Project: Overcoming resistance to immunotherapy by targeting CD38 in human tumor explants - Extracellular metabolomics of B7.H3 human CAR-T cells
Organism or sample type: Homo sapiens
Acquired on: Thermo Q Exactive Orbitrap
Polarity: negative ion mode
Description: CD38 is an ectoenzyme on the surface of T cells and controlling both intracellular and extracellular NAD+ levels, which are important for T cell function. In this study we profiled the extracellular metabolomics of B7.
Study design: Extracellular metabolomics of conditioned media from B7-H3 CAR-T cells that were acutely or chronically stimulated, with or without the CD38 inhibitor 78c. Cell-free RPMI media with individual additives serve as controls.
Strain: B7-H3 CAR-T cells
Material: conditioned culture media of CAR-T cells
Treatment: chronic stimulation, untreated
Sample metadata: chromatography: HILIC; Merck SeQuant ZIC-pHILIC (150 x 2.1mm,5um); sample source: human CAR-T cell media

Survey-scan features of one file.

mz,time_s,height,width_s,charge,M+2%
147.036,634,7.4e5,20,-,-
471.035,634,5.0e5,7,-,-
369.043,634,4.8e5,5,-,-
413.032,634,3.7e5,7,-,-
278.996,634,3.2e5,7,-,-
421.038,634,3.0e5,7,-,-
449.053,634,2.7e5,6,-,-
151.984,635,2.8e6,8,-,-
431.043,635,7.5e5,8,-,-
294.082,635,5.5e5,7,-,-
276.972,635,5.2e5,7,-,-
129.024,635,5.0e5,20,-,-
228.051,635,4.7e5,12,-,-
233.077,635,3.7e5,9,-,-
439.029,635,3.6e5,6,-,-
129.014,635,3.5e5,6,-,-
446.074,635,3.5e5,12,-,-
440.997,635,2.8e5,8,-,-
247.030,637,2.7e6,10,-,-
78.959,637,1.8e6,7,-,-
399.041,637,4.9e5,13,-,-
117.997,637,4.4e5,9,-,-
310.978,637,3.6e5,7,-,-
439.048,637,3.5e5,12,-,-
630.198,637,2.8e5,7,-,-
424.041,638,1.4e6,13,-,-
358.975,638,1.2e6,7,-,-
330.952,638,6.6e5,7,-,-
456.952,638,5.1e5,5,-,-
397.042,638,4.9e5,22,-,-
265.056,638,4.9e5,15,-,-
249.026,638,2.9e5,15,-,-
378.036,638,2.8e5,5,-,-
131.994,638,2.8e5,10,-,-
406.031,639,2.4e6,6,-,-
423.022,639,7.1e5,5,-,-
242.030,639,4.8e5,9,-,-
366.973,639,4.0e5,5,-,-
248.978,639,3.0e5,5,-,-
230.967,639,2.6e5,5,-,-
118.951,640,6.4e5,12,-,-
175.984,640,5.7e5,12,-,-
434.970,640,4.0e5,5,-,-
408.955,640,2.7e5,5,-,-
394.959,641,2.6e6,5,-,-
296.982,641,2.5e6,8,-,-
314.992,641,8.3e5,8,-,-
245.006,641,7.0e5,8,-,-
393.962,641,6.1e5,6,-,-
295.985,641,5.7e5,6,-,-
304.991,641,5.1e5,7,-,-
250.056,641,3.5e5,13,-,-
358.886,641,3.3e5,16,-,-
194.936,642,1.9e6,7,-,-
245.971,642,9.5e5,6,-,-
326.988,642,6.7e5,9,-,-
410.919,642,3.5e5,9,-,-
495.866,642,3.3e5,15,-,-
426.817,642,3.0e5,10,-,-
198.917,644,1.8e6,19,-,-
316.868,644,1.6e6,10,-,-
229.011,644,1.6e6,14,-,-
441.080,644,8.2e5,10,-,-
97.973,644,8.0e5,10,-,-
232.902,644,6.7e5,19,-,-
296.869,644,4.6e5,9,-,-
200.943,644,3.2e5,29,-,-
526.831,644,3.1e5,15,-,-
374.959,644,2.8e5,12,-,-
132.946,645,2.0e6,13,-,-
510.860,645,1.4e6,13,-,-
412.869,645,1.3e6,13,-,-
300.909,645,6.1e5,14,-,-
360.876,645,5.7e5,9,-,-
618.786,645,5.6e5,12,-,-
436.827,645,5.3e5,16,-,-
139.980,645,4.1e5,9,-,-
336.875,645,3.6e5,6,-,-
274.140,645,3.2e5,12,-,-
220.942,645,3.1e5,10,-,-
171.012,645,2.8e5,19,-,-
256.917,645,2.8e5,12,-,-
312.093,645,2.7e5,12,-,-
101.022,645,2.7e5,15,-,-
488.876,646,2.7e6,8,-,-
610.801,646,2.6e6,16,1,12
586.853,646,1.4e6,9,-,-
496.862,646,1.3e6,12,-,-
140.976,646,1.0e6,14,-,-
684.833,646,1.0e6,8,-,-
255.912,646,7.7e5,10,-,-
330.879,646,7.5e5,13,-,-
538.818,646,6.9e5,9,-,-
782.809,646,6.5e5,7,-,-
732.723,646,6.4e5,10,-,-
608.835,646,6.1e5,12,-,-
634.746,646,5.5e5,9,-,-
86.025,646,5.4e5,25,-,-
202.932,646,5.1e5,13,-,-
156.936,646,4.7e5,9,-,-
